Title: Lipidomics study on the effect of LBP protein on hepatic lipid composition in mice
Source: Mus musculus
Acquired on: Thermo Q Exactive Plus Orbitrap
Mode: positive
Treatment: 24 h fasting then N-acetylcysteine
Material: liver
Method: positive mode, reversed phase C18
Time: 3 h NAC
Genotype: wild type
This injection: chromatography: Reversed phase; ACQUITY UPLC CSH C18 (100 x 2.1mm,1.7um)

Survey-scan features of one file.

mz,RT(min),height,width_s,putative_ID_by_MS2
809.6488,11.95,3.2e7,7,
341.3041,11.95,1.3e7,6,C21H41O3+
645.5441,11.95,1.3e7,6,
612.5553,11.97,1.1e8,6,DG 34:1; C37H70O5 [M+NH4]+
617.5108,11.97,4.5e7,6,
667.5262,11.97,3.2e7,6,
688.5852,11.97,2.1e7,6,C43H78NO5+
577.5174,11.97,1.1e7,6,C37H69O4+
826.6739,11.97,1.1e7,6,C48H92NO9+
313.2727,11.97,1.0e7,6,
756.5887,12.01,1.1e7,7,C43H83NO7P+
800.6593,12.03,6.3e7,6,HexCer 40:1;O3; C46H89NO9 [M+H]+
603.5339,12.03,1.5e7,6,C39H71O4+
638.5713,12.05,2.5e8,6,DG 36:2; C39H72O5 [M+NH4]+
643.5261,12.05,7.9e7,7,
339.2885,12.05,3.0e7,7,C21H39O3+
782.6487,12.05,1.8e7,6,
822.6409,12.05,1.4e7,6,
659.5007,12.05,1.4e7,8,
638.5715,12.19,1.4e8,6,DG 36:2; C39H72O5 [M+NH4]+
664.5869,12.19,7.4e7,5,DG 38:3; C41H74O5 [M+NH4]+
669.5420,12.19,2.1e7,7,
620.5975,12.19,1.8e7,5,
774.5997,12.21,1.5e7,6,PE 38:1; C43H84NO8P [M+H]+
594.5813,12.23,5.0e7,5,
810.6805,12.23,4.2e7,6,HexCer 42:2;O2; C48H91NO8 [M+H]+
576.5702,12.23,2.2e7,6,
616.5637,12.23,1.1e7,6,
463.4475,12.25,2.4e7,6,
832.6621,12.25,2.0e7,6,
815.6978,12.30,2.5e7,8,C47H95N2O6P [M+H]+
646.6128,12.32,9.3e7,6,Cer 42:3;O2; C42H79NO3 [M+H]+
628.6021,12.32,3.3e7,5,Cer 42:3;O2; C42H79NO3 [M+H-H2O]+
668.5945,12.32,2.6e7,6,C42H79NNaO3+
784.6650,12.32,1.8e7,8,HexCer 40:1;O2; C46H89NO8 [M+H]+
789.6829,12.36,1.3e7,6,C45H93N2O6P [M+H]+
620.5971,12.38,1.8e7,5,
664.5870,12.45,2.2e7,5,
669.5422,12.45,1.5e7,5,
801.6832,12.49,2.5e8,7,
